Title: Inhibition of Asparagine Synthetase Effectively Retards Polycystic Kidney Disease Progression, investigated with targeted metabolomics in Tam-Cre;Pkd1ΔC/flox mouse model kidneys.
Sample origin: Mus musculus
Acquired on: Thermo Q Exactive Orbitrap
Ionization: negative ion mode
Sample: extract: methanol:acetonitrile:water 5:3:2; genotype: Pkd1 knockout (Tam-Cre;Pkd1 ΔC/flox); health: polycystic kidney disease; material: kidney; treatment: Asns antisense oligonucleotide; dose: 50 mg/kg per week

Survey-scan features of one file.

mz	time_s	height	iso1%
277.976	68	3.1e5	-
121.030	68	1.1e5	-
134.061	68	8.0e4	-
68.014	68	3.3e5	-
115.051	68	3.2e5	-
86.025	68	1.9e5	5
116.035	68	9.2e4	-
98.025	68	3.4e5	-
126.965	69	5.7e5	-
97.041	69	2.3e5	-
94.981	69	1.3e5	-
85.004	69	1.6e5	-
74.025	70	3.2e5	-
99.020	70	1.5e5	-
115.051	70	3.1e5	-
75.009	70	3.5e5	-
308.078	70	6.1e4	-
75.009	71	2.8e5	-
127.001	71	2.6e5	-
80.917	71	4.6e5	-
115.051	71	3.1e5	-
89.024	71	2.1e5	-
121.030	71	9.6e4	-
99.020	72	1.5e5	-
109.041	72	1.5e5	-
106.041	72	1.1e5	-
95.025	72	1.0e5	-
141.017	72	5.2e5	-
188.986	73	6.3e5	-
98.025	73	3.5e5	-
182.046	73	2.6e5	9
97.041	73	2.2e5	-
99.020	73	1.3e5	-
69.009	74	1.4e5	-
74.025	74	3.5e5	-
115.051	74	3.1e5	-
201.026	74	6.1e5	-
97.041	74	2.1e5	-
126.965	75	5.7e5	-
75.009	75	3.6e5	-
85.004	75	1.5e5	-
95.025	75	8.8e4	-
113.036	75	1.7e5	-
99.020	75	1.7e5	-
109.041	75	1.3e5	-
106.041	75	1.2e5	6
116.035	75	1.0e5	-
80.917	76	4.5e5	-
121.030	76	9.6e4	-
127.001	76	2.4e5	-
115.051	77	3.2e5	-
113.036	77	1.6e5	-
109.041	77	1.4e5	-
75.009	77	3.4e5	-
113.036	77	1.6e5	-
194.906	78	2.9e5	-
201.026	78	7.2e5	-
127.001	78	2.5e5	-
89.024	78	2.0e5	-
192.067	78	9.4e4	-
85.004	78	1.6e5	-
99.020	78	1.5e5	-
87.009	78	7.8e4	-
126.965	78	5.6e5	-
115.051	78	3.3e5	-
141.017	79	5.7e5	-
132.923	79	7.4e4	-
115.051	79	3.2e5	-
120.032	79	1.4e5	-
92.025	79	1.0e5	-
97.041	80	2.2e5	-
159.015	80	6.8e4	-
98.025	80	3.2e5	-
147.959	80	1.0e5	-
217.018	80	5.8e4	-
126.965	80	5.3e5	-
236.977	81	6.0e4	-
103.015	81	6.6e4	-
98.025	81	3.4e5	-
97.041	81	2.0e5	-
113.036	81	1.7e5	-
85.004	81	1.7e5	-
69.009	81	1.4e5	-
121.030	81	9.0e4	-
93.021	81	1.2e5	-
192.067	81	1.1e5	-
99.020	82	1.5e5	-
187.010	82	4.3e5	-
80.917	82	4.3e5	-
114.020	82	7.3e4	-
103.004	82	6.7e4	-
74.025	83	3.5e5	-
86.025	83	2.1e5	4
117.019	83	8.0e4	-
126.965	83	5.3e5	-
89.024	84	1.9e5	-
75.009	84	4.0e5	-
98.025	84	3.4e5	-
68.014	84	2.8e5	-
97.041	84	2.1e5	-
